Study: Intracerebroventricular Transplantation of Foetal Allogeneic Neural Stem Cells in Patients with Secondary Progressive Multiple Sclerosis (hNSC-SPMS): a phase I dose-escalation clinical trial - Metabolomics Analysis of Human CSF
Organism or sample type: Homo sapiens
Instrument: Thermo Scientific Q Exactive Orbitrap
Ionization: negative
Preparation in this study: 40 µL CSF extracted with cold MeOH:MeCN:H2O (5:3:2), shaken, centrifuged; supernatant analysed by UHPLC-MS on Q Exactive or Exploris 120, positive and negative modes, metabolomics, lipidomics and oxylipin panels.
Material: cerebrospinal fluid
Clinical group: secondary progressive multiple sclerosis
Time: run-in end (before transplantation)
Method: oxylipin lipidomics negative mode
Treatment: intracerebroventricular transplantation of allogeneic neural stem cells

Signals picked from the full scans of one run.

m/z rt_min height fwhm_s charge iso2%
275.0695 1.19 4.1e4 3 - -
212.0020 1.19 3.9e4 6 - -
213.0776 1.19 2.7e4 21 - -
171.9461 1.19 2.6e4 20 - -
297.9010 1.20 3.5e4 28 - -
191.0567 1.20 2.6e4 12 - -
207.1247 1.20 2.1e4 11 - -
254.9171 1.21 2.5e4 31 - -
125.8913 1.21 2.3e4 19 - -
180.9168 1.21 1.9e4 6 - -
156.0769 1.21 1.9e4 4 - -
241.1194 1.22 3.7e4 61 - -
258.9161 1.22 2.5e4 22 - -
121.0589 1.22 2.2e4 10 - -
178.9932 1.22 2.0e4 2 - -
222.1246 1.23 4.4e4 66 - -
286.9699 1.23 2.3e4 30 - -
237.9152 1.23 1.9e4 2 - -
241.1096 1.23 1.8e4 4 - -
197.0427 1.24 1.0e5 9 - -
187.0138 1.24 7.3e4 6 - -
241.0689 1.24 4.6e4 6 - -
326.9036 1.24 2.9e4 28 - -
189.0112 1.24 1.9e4 2 - -
225.0074 1.25 1.8e5 7 - -
224.0314 1.25 4.5e4 3 - -
226.0067 1.25 2.8e4 5 - -
125.8985 1.25 2.4e4 15 - -
259.0139 1.25 2.2e4 3 - -
156.9985 1.25 2.2e4 27 - -
327.9225 1.25 2.2e4 3 - -
227.0040 1.25 2.0e4 3 - -
447.8941 1.25 1.9e4 4 - -
273.0538 1.25 1.9e4 2 - -
271.2281 1.25 1.8e4 2 - -
131.0351 1.26 8.5e4 3 - -
153.1024 1.27 7.3e4 73 - -
231.9314 1.27 3.1e4 143 - -
177.1027 1.27 2.0e4 3 - -
500.0910 1.27 2.0e4 6 - -
122.0600 1.28 2.4e4 36 - -
152.9776 1.29 5.6e4 68 - -
169.0862 1.29 2.0e4 11 - -
136.8935 1.29 5.0e4 4 - -
329.9016 1.29 4.3e4 74 - -
205.8394 1.29 2.1e4 10 - -
360.9746 1.29 2.0e4 7 - -
137.8914 1.29 2.0e4 3 - -
572.1126 1.29 1.9e4 8 - -
199.1084 1.29 1.9e4 6 - -
261.9144 1.30 4.4e4 73 - -
201.1129 1.30 2.0e4 10 - -
182.8959 1.30 2.0e4 13 - -
164.9563 1.31 5.8e4 66 - -
226.0240 1.31 2.1e4 8 - -
125.8990 1.31 2.1e4 3 - -
131.0351 1.31 7.9e4 3 - -
116.0341 1.31 2.0e4 2 - -
137.0710 1.32 1.8e5 70 - -
146.9377 1.32 1.5e5 67 - -
186.9289 1.32 4.7e4 51 - -
199.0579 1.32 3.3e4 6 - -
339.9198 1.32 3.1e4 69 - -
196.9714 1.32 2.2e4 16 - -
152.9037 1.32 1.9e4 11 - -
189.0296 1.32 1.9e4 2 - -
281.9502 1.33 2.5e4 15 - -
260.9164 1.33 2.5e4 72 - -
225.0007 1.33 2.3e4 7 - -
266.1513 1.33 2.1e4 6 - -
176.9978 1.33 2.0e4 13 - -
257.1760 1.33 1.9e4 7 - -
186.1130 1.34 5.7e4 7 - -
188.9486 1.34 3.9e4 65 - -
197.9019 1.34 3.2e4 30 - -
180.1136 1.34 1.9e4 13 - -
141.0547 1.34 1.9e4 3 - -
273.1359 1.34 1.9e4 4 - -
303.9890 1.34 4.5e4 32 - -
310.9313 1.34 3.2e4 48 - -
118.0579 1.34 2.0e4 4 - -
164.0709 1.34 1.9e4 6 - -
136.8934 1.36 4.3e4 4 - -
144.9584 1.36 4.3e4 66 - -
181.8968 1.36 3.1e4 29 - -
175.9588 1.36 1.9e4 7 - -
123.9453 1.38 2.5e4 21 - -
180.9234 1.38 2.3e4 28 - -
131.0351 1.38 8.1e4 4 - -
183.1133 1.38 5.1e4 72 - -
177.1026 1.38 2.4e4 14 - -
179.0707 1.38 2.0e4 15 - -
134.9869 1.38 2.0e4 9 - -
178.9771 1.39 1.5e5 67 - -
124.0393 1.39 6.2e4 66 - -
218.0238 1.39 5.5e4 5 - -
236.1404 1.39 4.7e4 67 - -
254.0007 1.39 3.7e4 5 - -
182.0816 1.39 3.6e4 144 - -
184.0973 1.39 3.1e4 56 - -
255.9978 1.39 2.4e4 2 - -
231.9675 1.39 2.3e4 19 - -
186.8651 1.39 2.2e4 20 - -
252.1355 1.39 2.2e4 37 - -
596.0107 1.39 2.0e4 7 - -
257.9137 1.39 2.0e4 9 - -
250.1198 1.39 2.0e4 3 - -
137.8914 1.39 1.9e4 6 - -
190.9279 1.40 1.3e5 63 - -
150.9819 1.40 3.5e4 47 - -
387.0977 1.40 2.0e4 16 - -
178.9932 1.40 2.0e4 7 - -
271.2282 1.40 1.9e4 20 - -
206.9724 1.40 3.9e4 29 - -
233.9466 1.40 3.4e4 32 - -
378.9188 1.40 1.9e4 4 - -
235.9261 1.41 1.4e5 61 - -
154.9952 1.41 2.3e4 26 - -
213.1242 1.41 2.3e4 31 - -
179.9356 1.42 7.2e4 53 - -
249.9782 1.42 2.6e4 16 - -
327.9226 1.42 2.2e4 19 - -
207.1135 1.43 3.1e4 72 - -
307.8562 1.43 2.4e4 13 - -
229.8742 1.43 2.1e4 11 - -
207.8364 1.43 2.0e4 12 - -
242.0553 1.44 2.2e4 5 - -
102.9475 1.44 4.7e4 67 - -
310.8548 1.44 2.3e4 9 - -
164.9304 1.45 3.4e4 28 - -
201.1128 1.47 2.0e4 9 - -
108.0442 1.47 6.1e4 67 - -
209.1292 1.47 2.9e4 70 - -
256.1304 1.48 2.2e4 19 - -
255.1352 1.49 2.9e4 69 - -
199.1084 1.49 2.0e4 19 - -
130.0863 1.49 1.9e4 21 - -
181.0613 1.49 1.9e4 11 - -
146.0238 1.49 4.4e4 8 - -
291.8849 1.49 3.9e4 11 - -
187.1334 1.49 2.4e4 28 - -
263.1516 1.49 2.0e4 11 - -
255.9529 1.50 4.0e4 5 - -
469.9415 1.50 3.1e4 3 - -
140.0819 1.50 2.9e4 65 - -
215.0222 1.50 2.8e4 2 - -
275.0009 1.50 2.6e4 3 - -
303.9115 1.50 2.3e4 4 - -
411.9590 1.51 2.1e5 4 1 -
311.9430 1.51 1.5e5 5 - -
329.9535 1.51 1.3e5 5 - -
315.9489 1.51 8.3e4 4 - -
300.9997 1.51 6.2e4 5 - -
302.9958 1.51 6.1e4 5 - -
355.9692 1.51 4.9e4 5 - -
328.9950 1.51 3.6e4 5 - -
283.9479 1.51 3.4e4 6 - -
347.9197 1.51 3.3e4 5 - -
302.9220 1.51 3.2e4 4 - -
601.9929 1.51 3.2e4 2 - -
447.9179 1.51 3.1e4 5 - -
214.0246 1.51 3.1e4 4 - -
301.9585 1.51 2.4e4 3 - -
244.9978 1.51 2.3e4 2 - -
293.8825 1.51 2.1e4 3 - -
433.9644 1.51 2.1e4 2 - -
423.9339 1.51 1.9e4 3 - -
312.9510 1.51 2.0e5 4 1 -
167.0194 1.51 1.5e5 5 - -
357.9485 1.51 7.6e4 5 - -
479.9706 1.51 7.3e4 4 1 -
132.9224 1.51 6.9e4 78 - -
403.9722 1.51 4.5e4 5 - -
172.0972 1.51 3.6e4 24 - -
284.9557 1.51 3.6e4 5 - -
185.0926 1.51 3.3e4 57 - -
189.0075 1.51 3.0e4 24 - -
266.9455 1.51 2.1e4 3 - -
451.9239 1.51 2.1e4 2 - -
246.1250 1.51 2.0e4 32 - -
237.1244 1.51 1.9e4 11 - -
301.9141 1.52 5.5e4 7 - -
192.1137 1.52 4.2e4 66 - -
177.0663 1.52 3.6e4 65 - -
154.0501 1.52 3.4e4 70 - -
337.8910 1.52 2.6e4 4 - -
345.9403 1.52 2.4e4 3 - -
150.9879 1.52 2.4e4 2 - -
319.9245 1.52 2.2e4 3 - -
128.8703 1.52 2.0e4 3 - -
387.0979 1.52 2.0e4 4 - -
169.0862 1.52 1.9e4 5 - -
250.1562 1.52 1.9e4 6 - -
156.0769 1.53 2.2e4 9 - -
326.9037 1.53 1.9e4 3 - -
328.9041 1.53 3.4e4 71 - -
211.1085 1.53 2.8e4 59 - -
241.0392 1.53 2.2e4 27 - -
229.1443 1.54 2.1e4 2 - -
225.1243 1.55 2.8e4 62 - -
